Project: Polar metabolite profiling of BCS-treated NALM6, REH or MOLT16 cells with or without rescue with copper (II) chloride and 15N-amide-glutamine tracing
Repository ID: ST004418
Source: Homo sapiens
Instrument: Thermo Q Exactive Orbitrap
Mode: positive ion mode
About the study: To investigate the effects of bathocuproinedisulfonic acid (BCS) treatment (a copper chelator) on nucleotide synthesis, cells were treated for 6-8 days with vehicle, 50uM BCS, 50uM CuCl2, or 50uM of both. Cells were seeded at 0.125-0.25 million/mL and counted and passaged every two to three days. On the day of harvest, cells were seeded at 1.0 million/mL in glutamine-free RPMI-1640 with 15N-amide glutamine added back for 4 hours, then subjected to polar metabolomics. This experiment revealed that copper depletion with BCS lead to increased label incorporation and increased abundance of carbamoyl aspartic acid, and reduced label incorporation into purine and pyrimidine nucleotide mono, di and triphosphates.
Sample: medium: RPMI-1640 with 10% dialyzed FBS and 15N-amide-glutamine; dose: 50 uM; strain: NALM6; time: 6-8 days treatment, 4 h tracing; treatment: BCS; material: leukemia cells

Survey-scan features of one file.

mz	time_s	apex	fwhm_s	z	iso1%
127.087	212	3.9e5	26	-	-
136.087	212	3.8e5	38	-	-
905.890	212	3.6e5	23	1	40
163.098	212	2.3e5	7	-	-
900.855	212	1.2e5	19	-	-
202.108	212	1.2e5	23	-	-
150.103	212	1.1e5	45	-	-
123.067	212	1.1e5	21	-	-
128.082	212	1.0e5	40	-	-
164.082	212	9.9e4	18	-	-
164.093	212	9.6e4	35	-	-
476.004	212	9.1e4	13	-	-
97.652	212	8.6e4	13	-	-
200.056	212	8.2e4	28	-	-
289.072	212	8.0e4	13	-	-
153.077	212	6.2e4	19	-	-
160.133	212	6.1e4	15	-	-
175.123	212	5.9e4	38	-	-
150.055	214	2.2e5	20	-	-
599.056	214	1.6e5	25	-	-
532.015	214	1.5e5	23	-	-
667.009	214	1.4e5	28	-	-
268.049	214	1.2e5	9	-	-
459.992	214	1.0e5	39	-	-
165.113	214	9.8e4	25	-	-
127.050	214	8.9e4	47	-	-
203.062	214	8.2e4	118	-	-
115.087	214	8.1e4	38	-	-
475.011	214	8.0e4	38	-	-
227.102	214	7.9e4	63	-	-
533.995	214	7.5e4	13	-	-
155.093	214	6.9e4	10	-	-
359.107	214	6.2e4	15	-	-
269.045	215	5.4e5	12	1	10
164.055	215	2.5e5	18	-	-
150.076	215	1.8e5	28	-	-
182.066	215	1.7e5	16	-	-
300.118	215	1.7e5	20	-	-
124.039	215	1.6e5	42	-	-
572.008	215	1.6e5	16	-	-
115.039	215	1.5e5	19	-	-
201.024	215	1.0e5	18	-	-
234.011	215	1.0e5	20	-	-
252.033	215	8.8e4	15	-	-
235.007	217	3.3e5	19	-	-
523.956	217	2.1e5	32	-	-
484.900	217	1.4e5	35	-	-
270.314	217	1.4e5	42	-	-
97.102	217	1.0e5	15	-	-
536.166	217	8.2e4	47	-	-
156.102	217	6.0e4	31	-	-
142.086	217	5.8e4	10	-	-
186.076	218	4.4e5	20	-	-
174.076	218	3.8e5	49	-	-
199.027	218	3.1e5	20	-	-
144.066	218	1.5e5	41	-	-
548.011	218	1.2e5	26	-	-
139.098	218	9.6e4	16	-	-
181.017	218	7.9e4	12	-	-
209.102	218	7.8e4	13	-	-
196.061	218	7.5e4	23	-	-
128.034	218	6.7e4	15	-	-
207.017	218	6.1e4	10	-	-
764.599	218	6.1e4	20	-	-
496.340	218	5.8e4	9	-	-
279.057	220	1.2e5	18	-	-
234.133	220	1.1e5	54	-	-
229.064	220	1.0e5	19	-	-
283.078	220	8.8e4	141	-	-
846.898	221	5.4e5	23	1	35
369.001	221	2.3e5	23	-	-
262.091	221	1.6e5	18	-	-
159.077	221	1.3e5	55	-	-
99.055	221	1.2e5	128	-	-
450.974	221	7.4e4	7	-	-
161.165	221	7.3e4	9	-	-
234.097	221	7.1e4	31	-	-
243.097	223	2.1e5	65	-	-
199.984	223	2.0e5	22	-	-
294.115	223	9.4e4	104	-	-
381.019	223	8.9e4	35	-	-
213.098	224	1.4e5	131	-	-
157.170	224	9.6e4	39	-	-
267.083	224	7.5e4	64	-	-
815.630	224	6.3e4	31	-	-
194.085	224	6.1e4	15	-	-
366.074	224	5.5e4	22	-	-
153.066	226	1.1e5	89	-	-
446.946	226	8.5e4	12	-	-
422.976	226	7.7e4	54	-	-
442.911	227	1.0e5	7	-	-
84.620	227	8.5e4	25	-	-
87.399	227	7.5e4	23	-	-
447.346	227	6.7e4	91	-	-
254.084	227	6.5e4	15	-	-
172.116	227	5.9e4	44	-	-
194.118	228	7.6e4	20	-	-
302.242	228	6.7e4	10	-	-
213.087	230	3.6e5	36	-	-
359.052	230	2.2e5	23	-	-
449.980	230	1.5e5	55	-	-
290.268	230	7.6e4	52	-	-
156.077	230	6.0e4	25	-	-
215.102	231	5.3e5	38	1	14
252.107	231	3.5e5	22	-	-
324.016	231	2.6e5	22	-	-
214.090	231	1.5e5	123	-	-
428.949	231	1.5e5	52	-	-
173.064	231	1.0e5	25	-	-
447.940	231	9.5e4	22	-	-
245.112	231	9.4e4	23	-	-
255.097	231	8.3e4	28	-	-
142.098	231	7.7e4	12	-	-
180.102	231	6.6e4	28	-	-
230.065	233	1.3e5	31	-	-
328.108	233	9.6e4	137	-	-
260.075	233	8.5e4	33	-	-
481.941	233	6.0e4	23	-	-
748.608	233	6.0e4	17	-	-
144.138	233	5.6e4	23	-	-
342.026	234	4.1e5	20	-	-
445.935	234	2.7e5	57	-	-
150.112	234	2.1e5	16	-	-
111.493	234	1.3e5	68	-	-
72.044	234	9.0e4	91	-	-
259.080	234	8.5e4	38	-	-
270.096	234	7.7e4	23	-	-
337.101	234	7.6e4	47	-	-
171.077	236	4.5e5	39	-	-
449.968	236	4.2e5	63	-	-
411.943	236	3.1e5	61	-	-
487.004	236	2.2e5	51	-	-
176.092	236	1.3e5	16	-	-
445.926	236	1.2e5	47	-	-
231.097	236	8.6e4	26	-	-
445.917	236	8.1e4	13	-	-
492.985	236	7.7e4	16	-	-
190.071	236	6.6e4	17	-	-
754.564	236	6.1e4	23	-	-
206.083	237	1.4e5	39	-	-
336.108	239	2.3e5	39	-	-
180.078	239	7.4e4	23	-	-
403.117	239	5.7e4	35	-	-
258.079	240	5.9e5	58	-	-
90.547	240	7.2e4	13	-	-
445.952	242	6.4e5	57	-	-
139.050	242	2.8e5	42	-	-
412.935	242	2.4e5	61	-	-
200.092	242	1.3e5	35	-	-
155.045	242	1.3e5	41	-	-
187.071	242	1.0e5	32	-	-
151.087	242	8.6e4	67	-	-
215.066	242	6.0e4	44	-	-
381.169	243	6.0e4	7	-	-
764.967	243	5.8e4	17	-	-
157.061	244	2.5e5	55	-	-
844.941	244	1.1e5	54	-	-
284.059	246	8.7e4	29	-	-
175.090	247	9.4e4	131	-	-
447.940	247	8.8e4	9	-	-
157.134	247	5.7e4	23	-	-
162.076	249	5.9e5	68	-	-
450.972	249	8.4e4	45	-	-
237.163	249	7.9e4	33	-	-
123.080	249	7.4e4	10	-	-
295.210	249	6.3e4	17	-	-
79.029	249	6.2e4	20	-	-
396.959	250	1.2e5	60	-	-
137.059	252	2.5e5	20	-	-
157.097	252	2.2e5	30	-	-
112.039	252	1.4e5	33	-	-
84.508	253	8.8e4	6	-	-
182.009	253	7.3e4	23	-	-
125.071	255	5.3e5	33	-	-
484.254	255	6.2e4	12	-	-
303.070	256	1.8e5	29	-	-
164.092	256	1.1e5	22	-	-
492.985	256	8.8e4	51	-	-
243.049	256	8.2e4	19	-	-
904.587	256	7.5e4	17	-	-
307.266	256	6.0e4	35	-	-
843.939	258	2.7e5	46	-	-
156.066	258	2.0e5	108	-	-
217.082	258	1.7e5	22	-	-
414.042	258	1.1e5	19	-	-
436.932	258	7.0e4	65	-	-
197.092	258	6.3e4	38	-	-
165.077	258	5.8e4	49	-	-
281.098	259	1.1e5	26	-	-
255.043	260	3.5e5	6	-	-
114.066	260	9.7e4	25	-	-
199.072	260	7.9e4	29	-	-
732.999	260	7.5e4	81	-	-
150.103	260	7.0e4	31	-	-
394.014	260	7.0e4	26	-	-
315.173	260	6.3e4	10	-	-
200.056	260	5.8e4	29	-	-
286.090	262	1.3e5	32	-	-
127.039	262	1.2e5	41	-	-
355.004	262	1.1e5	13	-	-
165.114	262	7.8e4	41	-	-
350.155	262	7.3e4	57	-	-
139.098	262	6.4e4	19	-	-
226.159	262	6.2e4	17	-	-
93.021	262	5.9e4	32	-	-
491.982	263	3.7e5	142	-	-
414.034	263	3.6e5	16	-	-
335.005	263	7.7e4	20	-	-
536.166	263	7.2e4	41	-	-
146.118	263	6.4e4	51	-	-
381.169	263	6.2e4	20	-	-
112.076	263	5.7e4	13	-	-
241.154	265	2.1e5	31	-	-
259.091	265	1.2e5	26	-	-
403.117	265	6.5e4	42	-	-
175.098	265	5.5e4	7	-	-
128.034	266	1.1e5	20	-	-
218.066	266	5.7e4	12	-	-
203.055	268	5.9e4	26	-	-
297.154	269	1.6e5	36	-	-
241.081	269	5.5e4	26	-	-
278.086	271	1.5e5	26	-	-
245.095	271	1.4e5	45	-	-
461.206	271	7.0e4	93	-	-
403.004	272	6.8e4	42	-	-
870.939	272	6.2e4	22	-	-
347.107	274	7.8e4	22	-	-
148.087	274	7.7e4	55	-	-
256.175	274	7.1e4	49	-	-
403.303	274	7.0e4	48	-	-
289.038	274	6.6e4	13	-	-
813.614	274	6.3e4	7	-	-
271.044	274	5.7e4	38	-	-
120.066	275	4.7e5	10	-	-
136.087	275	1.8e5	12	-	-
158.190	275	1.7e5	51	-	-
126.103	275	1.4e5	19	-	-
179.093	275	8.2e4	33	-	-
175.098	275	7.9e4	16	-	-
145.097	275	7.6e4	28	-	-
396.198	275	6.4e4	13	-	-
113.023	275	6.1e4	20	-	-
170.093	275	6.1e4	26	-	-
350.984	275	6.1e4	12	-	-
84.064	275	5.9e4	28	-	-
115.087	276	9.5e4	42	-	-
215.139	276	7.0e4	48	-	-
576.003	278	9.5e4	28	-	-
306.080	278	7.2e4	15	-	-
102.128	278	6.2e4	45	-	-
125.071	279	5.8e5	20	1	10
158.045	279	1.0e5	10	-	-
130.123	279	6.7e4	99	-	-
201.087	281	4.7e5	38	-	-
229.154	281	6.6e4	32	-	-
119.090	281	6.5e4	15	-	-
165.066	281	6.2e4	33	-	-
186.096	281	5.8e4	23	-	-
362.155	282	6.6e4	94	-	-
242.174	284	8.1e4	25	-	-
254.107	284	6.3e4	94	-	-
818.926	285	7.2e4	44	-	-
413.942	285	6.3e4	41	-	-
83.085	285	6.0e4	36	-	-
118.087	287	4.5e5	12	-	-
255.127	287	1.3e5	29	-	-
255.121	287	7.9e4	26	-	-
180.066	287	7.5e4	60	-	-
536.166	287	7.1e4	68	-	-
274.091	287	6.6e4	19	-	-
790.617	287	6.1e4	12	-	-
174.057	287	5.8e4	35	-	-
207.113	287	5.5e4	20	-	-
118.065	288	2.5e5	25	-	-
481.047	288	2.1e5	16	-	-
604.057	288	1.0e5	25	-	-
91.054	288	9.2e4	23	-	-
90.547	288	9.1e4	46	-	-
594.029	288	7.6e4	17	-	-
166.079	288	7.4e4	10	-	-
158.090	289	1.4e5	22	-	-
103.054	289	1.2e5	22	-	-
562.056	289	1.0e5	22	-	-
681.478	289	7.5e4	32	-	-
164.067	289	6.0e4	7	-	-
403.303	289	5.8e4	49	-	-
122.096	291	6.1e5	17	-	-
253.116	291	4.5e5	22	-	-
111.081	291	2.6e5	25	-	-
131.049	291	1.1e5	23	-	-
281.033	291	9.8e4	55	-	-
283.027	291	6.3e4	44	-	-
307.266	291	5.5e4	49	-	-
89.995	292	3.2e5	28	-	-
810.004	292	1.8e5	10	-	-
152.107	292	1.1e5	26	-	-
243.060	292	1.1e5	48	-	-
217.140	292	8.2e4	23	-	-
415.971	292	7.8e4	26	-	-
178.118	292	7.7e4	26	-	-
153.066	292	5.6e4	39	-	-
231.097	294	1.8e5	26	-	-
140.079	294	1.7e5	17	-	-
187.181	294	1.4e5	22	-	-
176.107	294	1.1e5	15	-	-
144.081	294	6.7e4	22	-	-
83.058	294	6.7e4	15	-	-
129.110	295	7.7e4	25	-	-
190.086	295	6.0e4	20	-	-
98.071	297	5.5e5	9	-	-
101.071	297	4.5e5	9	-	-
137.082	297	3.3e5	9	-	-
97.076	297	3.1e5	7	-	-
140.082	297	2.7e5	10	-	-
151.098	297	1.9e5	10	-	-
241.027	297	1.9e5	10	-	-
163.098	297	1.8e5	10	-	-
154.098	297	1.6e5	12	-	-
149.082	297	1.2e5	12	-	-
179.093	297	1.2e5	12	-	-
90.547	297	7.9e4	9	-	-
164.082	297	7.5e4	7	-	-
413.942	297	7.3e4	17	-	-
206.103	297	6.8e4	20	-	-
134.071	297	5.5e4	23	-	-
782.563	298	3.1e5	6	-	-
284.068	298	2.6e5	9	-	-
195.077	298	2.5e5	23	-	-
110.071	298	1.7e5	7	-	-
122.071	298	1.3e5	12	-	-
103.087	298	1.3e5	10	-	-
216.086	298	1.1e5	19	-	-
199.117	298	1.0e5	25	-	-
664.455	298	5.5e4	16	-	-
168.066	300	1.6e5	28	-	-
572.084	300	1.1e5	25	-	-
202.108	300	9.3e4	29	-	-
414.058	300	8.9e4	10	-	-
193.108	300	7.7e4	10	-	-
187.071	301	1.2e5	42	-	-
183.076	301	1.0e5	17	-	-
173.038	301	6.4e4	19	-	-
186.076	303	5.8e5	26	-	-
139.087	303	5.8e4	26	-	-
103.039	305	9.4e4	25	-	-
169.061	307	6.6e4	33	-	-
197.092	307	5.7e4	64	-	-
544.034	308	2.7e5	65	1	34
352.015	308	1.7e5	76	-	-
182.045	308	1.3e5	41	-	-
414.228	308	8.0e4	32	-	-
157.134	308	6.1e4	67	-	-
96.044	308	5.5e4	7	-	-
174.089	311	5.5e4	12	-	-
214.071	313	1.9e5	33	-	-
203.075	313	8.0e4	25	-	-
447.346	313	5.7e4	22	-	-
129.066	314	5.2e5	9	-	-
155.082	314	3.7e5	31	1	12
782.562	317	1.5e5	9	-	-
184.061	317	9.6e4	46	-	-
733.553	317	8.0e4	7	-	-
123.080	317	5.8e4	16	-	-
338.340	319	1.5e5	20	-	-
103.500	321	2.1e5	80	-	-
396.978	321	2.0e5	41	-	-
380.962	321	1.8e5	68	-	-
90.218	321	1.3e5	77	-	-
90.547	321	8.0e4	36	-	-
112.059	321	5.7e4	19	-	-
315.173	323	9.0e4	26	-	-
354.335	323	7.6e4	44	-	-
760.954	323	7.3e4	38	-	-
537.193	323	6.5e4	7	-	-
133.108	323	5.8e4	23	-	-
279.100	323	5.8e4	9	-	-
112.087	324	2.0e5	6	-	-
132.097	324	1.2e5	19	-	-
137.082	326	6.0e5	6	-	-
111.092	326	5.5e5	6	-	-
110.071	326	5.4e5	6	-	-
85.076	326	4.9e5	6	-	-
136.087	326	4.8e5	6	-	-
131.082	326	4.8e5	6	-	-
151.098	326	4.7e5	6	-	-
154.097	326	4.6e5	6	-	-
127.087	326	4.5e5	9	-	-
87.092	326	4.4e5	6	-	-
122.071	326	4.0e5	9	-	-
145.097	326	3.2e5	9	-	-
179.093	326	3.2e5	6	-	-
163.098	326	3.1e5	6	-	-
155.093	326	2.9e5	6	-	-
126.066	326	2.5e5	6	-	-
125.082	326	2.4e5	10	-	-
95.060	326	2.4e5	6	-	-
150.103	326	2.4e5	7	-	-
117.066	326	2.4e5	4	-	-
169.108	326	2.3e5	7	-	-
103.087	326	2.3e5	4	-	-
